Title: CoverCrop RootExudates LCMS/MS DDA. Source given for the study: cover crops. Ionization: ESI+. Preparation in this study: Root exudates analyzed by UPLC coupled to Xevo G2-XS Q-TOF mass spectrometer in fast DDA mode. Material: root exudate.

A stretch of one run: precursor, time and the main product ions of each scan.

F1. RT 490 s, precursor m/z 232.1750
94.0642:100
176.1433:59
95.0694:20
135.0807:9
149.1009:9
109.9541:9
107.0863:8
172.1230:8
68.0530:8
135.0895:7

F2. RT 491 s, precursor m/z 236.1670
221.1189:100
92.9757:37
208.1245:37
95.0818:33
154.0262:25
130.0826:25
99.0625:24
95.0900:23
111.9900:23
218.1923:23

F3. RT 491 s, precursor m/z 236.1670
221.1205:100
107.0916:27
156.8343:21
181.1056:21
112.0782:18
133.1037:16
208.1143:16
135.0206:16
165.0742:16
178.1215:16

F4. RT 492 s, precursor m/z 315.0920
163.1160:100
191.1111:20
164.1177:16
83.0549:13
107.0860:12
135.0789:11
298.2616:10
184.8953:10
185.0976:9
142.0791:9

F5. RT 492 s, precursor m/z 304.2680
91.0552:100
212.2390:78
149.0234:8
213.2426:6
92.0605:5

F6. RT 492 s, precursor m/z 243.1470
162.0913:100
162.0990:34
81.0692:27
86.9788:22
81.0739:18
95.0863:18
123.1156:15
213.1269:15
172.1171:13
144.0807:12

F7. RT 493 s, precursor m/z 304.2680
91.0550:100
212.2386:88
213.2421:6
58.0700:4

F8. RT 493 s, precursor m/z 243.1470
162.0909:100
201.1137:39
105.0330:14
141.0764:14
187.1418:12
91.0585:11
146.0614:11
117.0647:11
169.0831:11
187.1631:11

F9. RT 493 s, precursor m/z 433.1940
279.1655:100
117.0350:81
253.1327:61
145.9901:59
354.2453:59
393.2523:59
292.2308:54
393.0357:49
305.2227:47
244.0957:43

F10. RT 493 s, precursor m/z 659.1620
229.0502:100
229.0585:73
413.1176:58
265.1165:55
335.6808:55
247.0674:53
605.9626:47
512.1718:41
413.1341:36
545.6800:36

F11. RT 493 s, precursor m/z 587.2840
578.2956:100
533.3581:72
129.0649:68
469.1261:68
476.0458:58
148.1189:44
381.1639:41
437.1589:41
443.3751:41
121.0672:40

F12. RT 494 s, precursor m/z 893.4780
893.4768:100
355.1648:5
886.5178:4
851.1045:4
845.1838:4
565.2788:3
864.3358:3
411.2063:3
820.3531:2
877.2645:2

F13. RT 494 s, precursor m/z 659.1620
229.0465:100
435.1063:55
337.1059:52
265.1030:47
149.0240:46
413.1313:39
641.1749:31
230.0562:29
407.0398:29
229.0601:26

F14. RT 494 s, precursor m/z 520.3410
352.1552:100
502.3541:84
369.1634:75
502.2529:67
354.6671:51
434.7910:49
175.1534:48
69.9113:43
377.1789:43
438.1794:41

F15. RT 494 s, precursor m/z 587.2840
587.2848:100
347.9814:41
149.1043:35
258.1053:34
355.1020:33
459.6938:33
130.0408:30
446.0395:27
489.2717:25
389.0625:24

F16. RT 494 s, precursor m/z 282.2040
163.1122:100
163.1190:33
81.0718:31
162.1059:28
95.0833:27
145.1005:25
173.0963:20
134.0924:19
250.1679:19
119.0870:17

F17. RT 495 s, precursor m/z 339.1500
203.0757:100
240.0693:85
165.1026:82
254.2019:73
223.1369:61
322.2547:52
184.9994:50
222.0778:48
215.9326:44
261.1577:44

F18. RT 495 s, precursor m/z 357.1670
163.1126:100
191.1085:99
192.1129:24
317.1776:17
172.1203:15
189.0724:13
298.1521:13
67.0546:13
201.0928:13
135.1175:12

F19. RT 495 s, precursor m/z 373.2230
373.2274:100
163.1164:84
287.1688:75
289.1265:64
257.0941:39
266.9993:39
79.0602:36
79.0514:34
201.1619:34
250.9821:31

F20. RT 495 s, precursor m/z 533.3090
435.8100:100
312.1648:84
375.2152:76
429.2774:73
417.2335:71
183.1284:67
271.1484:63
328.1600:62
451.1878:59
444.4077:57

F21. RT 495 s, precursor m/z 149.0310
77.0412:100
105.0335:59
105.0400:31
77.0349:27
108.0889:20
105.0739:13
80.0533:6
51.0244:5
121.0692:5
91.0595:5

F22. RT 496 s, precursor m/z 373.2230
267.0049:100
331.2869:79
222.0828:65
155.1426:47
224.9464:35
356.0826:35
163.1096:34
356.0692:32
334.2358:31
225.1125:30

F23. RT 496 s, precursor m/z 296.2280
100.1138:100
95.0856:41
100.1201:31
83.0865:27
197.1607:22
81.0713:19
121.1065:17
92.0658:15
163.1170:15
296.2309:13

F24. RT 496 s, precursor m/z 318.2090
237.1222:100
278.1326:90
236.0729:83
189.1015:79
302.1425:79
290.1656:77
93.0729:75
301.1315:75
105.0321:72
124.9956:72

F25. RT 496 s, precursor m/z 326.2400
180.1752:100
208.1708:48
100.1139:11
124.1135:8
107.0873:7
181.1786:6
83.0853:6
163.1524:5
163.1446:5
138.1290:4

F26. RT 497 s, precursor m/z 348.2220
188.1628:100
266.1173:51
150.0938:47
111.0790:44
263.1624:35
96.0924:34
195.0697:34
98.9917:31
177.0563:31
189.1420:31

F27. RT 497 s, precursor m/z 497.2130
210.0877:100
110.0331:17
123.0427:14
309.1337:12
211.0935:9
110.0396:8
311.1562:5

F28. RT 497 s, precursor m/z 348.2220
194.0952:100
222.1130:92
348.2187:73
267.1339:66
235.0900:63
156.1291:55
221.1249:44
263.1317:43
247.2151:35
219.8555:34

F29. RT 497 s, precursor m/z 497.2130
210.0864:100
110.0358:20
211.0929:11
123.0426:9
309.1334:9
311.1518:7
209.0804:5

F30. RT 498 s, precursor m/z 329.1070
247.2175:100
191.1109:65
163.1121:47
90.9848:41
149.0948:39
252.9862:38
164.1180:38
121.1013:36
165.1401:34
289.1604:30

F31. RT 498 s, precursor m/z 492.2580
319.1591:100
351.1866:63
323.1885:49
259.1309:45
291.1625:30
351.1703:30
383.2060:22
352.1814:20
259.1395:18
355.2104:17

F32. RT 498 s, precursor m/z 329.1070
163.1149:100
192.1111:72
133.1061:72
177.0991:48
205.1326:47
289.1648:45
220.2105:38
173.1114:32
311.2281:29
220.2014:28

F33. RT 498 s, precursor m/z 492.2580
351.1799:100
319.1537:89
355.2177:54
291.1674:28
259.1336:22
383.2105:18
356.2212:17
323.1879:16
231.1453:14
291.1505:14

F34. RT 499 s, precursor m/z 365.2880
166.1234:100
138.1352:38
100.1130:28
167.1269:20
265.2348:20
138.1286:13
122.0835:9
266.2167:9
151.0393:9
167.1400:8

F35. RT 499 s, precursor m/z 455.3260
437.3455:100
69.0793:29
163.0810:27
419.3230:23
121.0992:22
414.0919:22
438.3575:21
147.1152:20
297.1692:20
189.1634:19

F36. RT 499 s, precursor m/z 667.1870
265.1156:100
649.3517:81
471.1629:53
510.1749:44
472.1623:43
265.1029:41
189.0529:40
466.1545:40
525.1426:34
417.2422:33

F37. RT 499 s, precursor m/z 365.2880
166.1229:100
100.1123:21
138.1243:19
138.1311:15
167.1305:14
266.2340:10
325.0665:10
93.0742:9
308.1547:8
265.2230:7

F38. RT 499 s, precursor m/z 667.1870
471.1783:100
265.1163:95
140.0686:41
609.3608:39
439.1871:32
453.1299:29
573.2917:26
465.9341:25
664.8643:25
645.3538:24

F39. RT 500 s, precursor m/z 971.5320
423.3629:100
469.3684:62
581.3820:44
424.3657:40
405.3487:23
582.3958:16
645.4070:15
451.3535:14
826.4675:13
406.3611:11

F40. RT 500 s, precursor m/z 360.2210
248.0439:100
360.2189:59
260.0835:51
243.1248:44
251.2309:43
188.0771:42
318.1491:41
135.0012:38
107.0533:31
225.1130:31

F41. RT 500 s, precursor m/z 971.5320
423.3641:100
469.3701:27
581.3840:25
424.3701:20
825.4650:16
405.3650:15
599.3997:11
470.3602:8
826.4648:6
582.3924:5

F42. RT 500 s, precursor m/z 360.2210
279.1255:100
140.0937:88
223.0984:86
279.1852:80
278.8548:78
105.0280:76
179.1234:71
343.2194:71
173.0639:63
177.0559:61

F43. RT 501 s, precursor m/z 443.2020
291.1601:100
259.1355:87
231.1418:74
443.2021:35
263.1674:34
273.1537:23
319.1614:21
235.1781:19
129.0593:17
235.1353:16

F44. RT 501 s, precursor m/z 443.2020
231.1397:100
259.1366:96
291.1558:63
263.1690:29
203.1437:22
273.1560:21
245.1613:19
235.1377:17
323.1995:14
189.0960:14

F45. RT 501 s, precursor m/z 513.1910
226.0618:100
160.0109:15
513.1947:14
208.0740:12
431.9079:11
478.8115:9
133.0897:9
384.1546:8
126.0055:7
313.0560:7

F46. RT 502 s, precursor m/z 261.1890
149.1006:100
133.1021:100
79.0589:65
121.1089:57
83.0899:55
245.0675:54
145.1033:50
69.0749:50
81.0777:47
91.0604:46

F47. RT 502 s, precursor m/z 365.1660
238.1932:100
141.9670:80
160.0112:73
211.1151:71
91.0625:59
191.0803:53
277.1621:53
121.1118:49
156.9807:46
202.0777:43

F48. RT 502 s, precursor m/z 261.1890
221.0911:100
107.0718:68
91.0584:52
133.0994:50
110.0627:46
219.1243:46
243.2160:46
121.1018:44
120.0740:43
81.0693:42

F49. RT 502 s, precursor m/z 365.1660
241.1046:100
191.1261:93
129.0750:83
276.2383:69
279.1295:68
325.1767:62
182.8734:51
263.1248:51
283.2176:51
291.1610:51

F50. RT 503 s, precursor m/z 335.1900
270.0887:100
91.0588:86
164.0029:83
135.1200:77
229.0953:64
277.1004:64
295.1779:59
127.0076:58
233.1176:56
84.9609:48

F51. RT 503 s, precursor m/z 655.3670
479.3584:100
249.2000:82
229.0557:54
266.1105:33
468.2971:33
413.1306:30
480.3581:29
596.1974:24
468.3126:22
414.1355:22

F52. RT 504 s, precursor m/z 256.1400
214.1249:100
226.1230:41
200.1064:33
200.1169:30
201.1114:9
226.1366:7
240.1408:7
198.0838:5
215.1205:5
240.0915:5

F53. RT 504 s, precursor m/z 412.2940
320.2606:100
91.0576:25
321.2668:16
300.2069:15
72.0801:15
297.0440:8
116.1064:6
355.0862:5
130.0335:5
300.1909:5

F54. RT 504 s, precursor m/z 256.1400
214.1217:100
200.1054:69
226.1294:63
200.1168:62
214.1363:32
239.1743:23
238.1576:21
212.1077:18
196.1225:17
168.0834:14

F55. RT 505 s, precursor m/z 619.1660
149.0255:100
207.0656:94
189.0572:12
561.1418:10
562.1379:8
355.0815:7
413.1260:5
247.0994:5
121.0326:5
339.0973:4

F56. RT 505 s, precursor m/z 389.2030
196.1341:100
227.0731:91
221.0512:80
348.0275:68
348.1431:66
107.0921:64
224.2080:64
199.1447:61
231.1719:55
371.2206:50

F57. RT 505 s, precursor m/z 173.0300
105.0345:100
77.0401:41
115.0552:39
117.0700:19
143.0873:19
115.0656:13
131.0730:12
88.0133:11
133.0694:11
106.0357:10

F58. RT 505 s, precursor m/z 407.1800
173.0594:100
105.0380:33
255.1457:14
165.1364:12
317.2658:11
287.1744:10
283.1252:10
255.1350:10
152.0677:10
105.0330:9

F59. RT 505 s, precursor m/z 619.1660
207.0669:100
149.0224:88
561.1402:18
208.0708:15
189.0595:13
247.0961:13
355.0847:12
413.1323:7
414.1292:6
562.1359:6

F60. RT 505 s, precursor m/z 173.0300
105.0354:100
77.0428:28
92.0442:19
115.0583:18
130.0773:14
77.0361:12
80.9927:12
159.1018:10
117.0740:8
79.0408:5

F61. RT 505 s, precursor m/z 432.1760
305.1412:100
282.1994:85
281.7049:56
379.2300:53
224.1051:51
303.2738:44
391.2456:42
350.2219:40
151.1442:37
319.1979:37

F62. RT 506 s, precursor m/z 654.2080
207.0680:100
265.1021:32
413.1165:22
149.0221:21
620.1848:19
265.1173:19
208.0679:12
149.0330:11
619.1736:10
217.0243:9

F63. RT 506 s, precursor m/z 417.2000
207.0887:100
400.2659:98
417.1968:98
133.1071:94
335.8213:69
359.2213:69
334.8431:58
223.0294:56
331.1500:53
374.1860:48

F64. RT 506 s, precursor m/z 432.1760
293.0226:100
247.1081:90
415.2337:76
373.2909:71
173.0977:65
328.9610:65
346.1863:63
159.0259:51
259.1854:51
271.2049:51

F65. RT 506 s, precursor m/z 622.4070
277.1044:100
205.1057:85
424.3108:83
604.3157:79
579.2894:71
450.8980:69
594.8152:69
495.1998:62
507.3193:58
331.0892:56

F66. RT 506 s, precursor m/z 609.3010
536.8259:100
580.2903:97
424.1909:74
580.7924:68
517.2994:36
328.2518:34
324.2669:28
267.0659:26
321.1387:26
223.2070:25

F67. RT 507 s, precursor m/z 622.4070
499.5393:100
257.2061:88
521.2405:49
487.2452:47
388.8301:43
401.2488:43
558.3517:43
183.1949:41
209.0852:39
263.1277:38

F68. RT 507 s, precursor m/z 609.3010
415.1475:100
578.3005:81
580.3151:65
403.1674:58
566.7947:58
101.0701:54
311.1580:54
278.1276:52
273.1491:50
549.1862:46

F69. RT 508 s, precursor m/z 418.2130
203.1076:100
277.1448:80
263.1284:72
235.1328:41
231.1025:34
249.1486:27
281.1748:21
175.1075:15
175.1166:14
264.1302:12

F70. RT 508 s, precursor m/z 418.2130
203.1069:100
277.1451:92
263.1292:70
235.1359:46
231.1017:29
249.1492:23
175.1104:21
281.1771:16
204.1109:13
278.1506:9

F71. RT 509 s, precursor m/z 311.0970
281.0457:100
253.0517:42
283.0614:12
282.0520:12
282.0419:7
284.0753:6
197.0611:5
142.9384:5
254.0559:4

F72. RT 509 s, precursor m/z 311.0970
281.0452:100
253.0574:25
253.0452:24
283.0636:15
282.0464:14
209.0600:7
255.0646:7
282.0600:5

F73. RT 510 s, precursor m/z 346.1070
247.1086:100
329.1920:87
247.1226:31
245.1864:17
107.0888:14
223.1199:13
216.0276:12
145.1050:9
306.2094:8
304.1790:8

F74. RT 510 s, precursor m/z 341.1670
203.1091:100
175.1143:50
147.1181:19
157.1002:8
204.1059:8
157.1084:6
147.0837:6
105.0339:6
119.0886:5
143.0927:5

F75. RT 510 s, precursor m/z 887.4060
887.4022:100
599.2613:31
311.1272:9
600.2609:7
311.1467:3
600.2863:3
431.0927:1
583.3090:1

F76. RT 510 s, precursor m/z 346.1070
247.1072:100
329.1820:19
329.1933:14
318.2579:13
165.0337:11
145.1080:8
283.1956:7
174.0659:6
300.1280:6
221.1380:6

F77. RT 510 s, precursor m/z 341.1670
203.1076:100
175.1117:40
147.1162:18
157.1028:13
204.1135:8
161.1037:7
231.1035:7
119.0838:7
185.0978:7
176.1176:6

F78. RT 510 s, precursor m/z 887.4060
887.4025:100
599.2674:42
311.1379:5
743.4091:3
600.2635:3

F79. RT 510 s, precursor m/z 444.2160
241.1243:100
193.9222:64
263.1333:54
113.9641:52
241.1383:50
277.1466:40
321.0880:31
235.1374:30
249.1451:26
113.9715:24

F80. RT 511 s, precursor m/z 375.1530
105.0338:100
283.1338:91
283.1441:42
265.1228:18
175.0417:17
284.1397:16
109.1003:14
255.1347:12
173.0636:12
177.0924:11

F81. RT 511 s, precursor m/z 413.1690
290.1337:100
291.1283:94
289.1316:51
162.9700:31
161.9728:22
288.1688:21
242.9721:18
211.1665:17
291.1474:16
321.9312:16

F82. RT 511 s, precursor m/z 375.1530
105.0322:100
283.1337:96
173.0601:59
265.1198:33
105.0401:31
284.1389:26
109.1060:18
175.0397:15
255.1347:13
177.0886:11

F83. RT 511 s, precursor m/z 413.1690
290.1359:100
291.1295:55
289.1341:25
291.1440:16
396.3046:16
127.1143:13
162.9754:12
225.1847:12
135.0912:9
373.1812:9

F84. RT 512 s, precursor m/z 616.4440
117.0917:100
175.1307:48
115.0754:35
329.0975:27
327.1009:21
118.0938:19
233.1687:15
234.1925:12
590.2231:12
601.7465:11

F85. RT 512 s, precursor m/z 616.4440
117.0919:100
175.1296:35
328.1102:28
175.1404:23
59.0486:20
277.1913:18
327.1003:15
531.4059:10
231.1623:10
233.1795:10

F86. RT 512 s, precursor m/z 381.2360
195.1231:100
340.1997:97
381.2307:97
363.2643:85
295.1536:83
105.0753:74
125.0649:64
221.1433:59
233.2037:55
340.1841:53

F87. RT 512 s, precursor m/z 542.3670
101.0599:100
101.0656:50
102.0659:29
175.1336:14
534.2833:14
128.0863:14
405.3235:11
372.2361:10
524.3323:10
524.3474:10

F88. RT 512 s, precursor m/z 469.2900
305.1100:100
259.1174:52
429.1898:22
305.1270:14
306.1103:11
136.9259:10
136.9165:9
306.1216:9
429.1750:8
215.0899:6

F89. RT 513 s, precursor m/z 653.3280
365.2431:100
365.1299:98
624.8206:87
624.3085:83
636.0942:73
207.0754:69
432.7691:67
131.0846:60
478.6501:60
359.1709:56

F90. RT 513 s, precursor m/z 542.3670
101.0590:100
101.0660:54
263.0764:10
117.0911:9
262.1372:8
423.1154:8
233.1791:6
171.1111:6
261.1315:6
392.3949:6

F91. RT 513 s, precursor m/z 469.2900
305.1112:100
259.1159:38
429.1865:16
306.1114:8
87.0861:7
171.0619:7
136.9273:6
200.0378:5
149.0615:4

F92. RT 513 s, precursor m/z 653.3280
335.1667:100
612.3339:96
253.1516:90
261.1185:84
407.2357:84
311.1138:80
367.1564:78
311.1347:76
99.0801:69
361.1913:69

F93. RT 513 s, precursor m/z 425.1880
138.0658:100
110.0343:46
210.0893:33
237.1120:20
211.0937:18
239.1257:13
123.0400:12
325.1663:10
123.0467:10
211.1078:6

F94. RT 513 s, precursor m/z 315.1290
105.0319:100
105.0414:81
149.1006:76
213.0987:71
135.0845:58
266.1396:43
297.1527:38
152.0684:36
161.1118:36
137.0925:35

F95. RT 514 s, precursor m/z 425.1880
138.0662:100
210.0859:38
110.0337:28
123.0418:25
239.1299:23
123.0482:20
211.0937:19
237.1079:18
209.0834:11
139.0656:6

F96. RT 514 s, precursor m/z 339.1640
219.1748:100
238.1510:11
258.1575:9
293.2110:6
222.1726:6
123.0474:5
240.1124:4
201.0154:4

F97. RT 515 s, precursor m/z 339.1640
219.1735:100
167.9947:15
176.0555:12
258.1390:12
156.0447:10
222.1750:9
175.1101:9
175.0904:8
237.1424:7
286.9098:6

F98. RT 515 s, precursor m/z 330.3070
312.3268:100
88.0760:43
102.0920:33
106.0846:25
313.3339:17
286.3134:12
211.1865:5
70.0666:5
268.3033:5

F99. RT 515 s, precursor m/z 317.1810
271.2060:100
159.1165:50
145.1000:48
243.2125:26
272.2090:20
145.1083:20
147.1185:15
173.1318:14
227.1796:14
197.1399:8

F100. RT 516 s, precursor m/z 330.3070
312.3270:100
88.0760:35
106.0889:30
313.3307:16
70.0639:11
286.3146:10
102.0936:7
159.0416:6
70.0687:4
291.1786:4
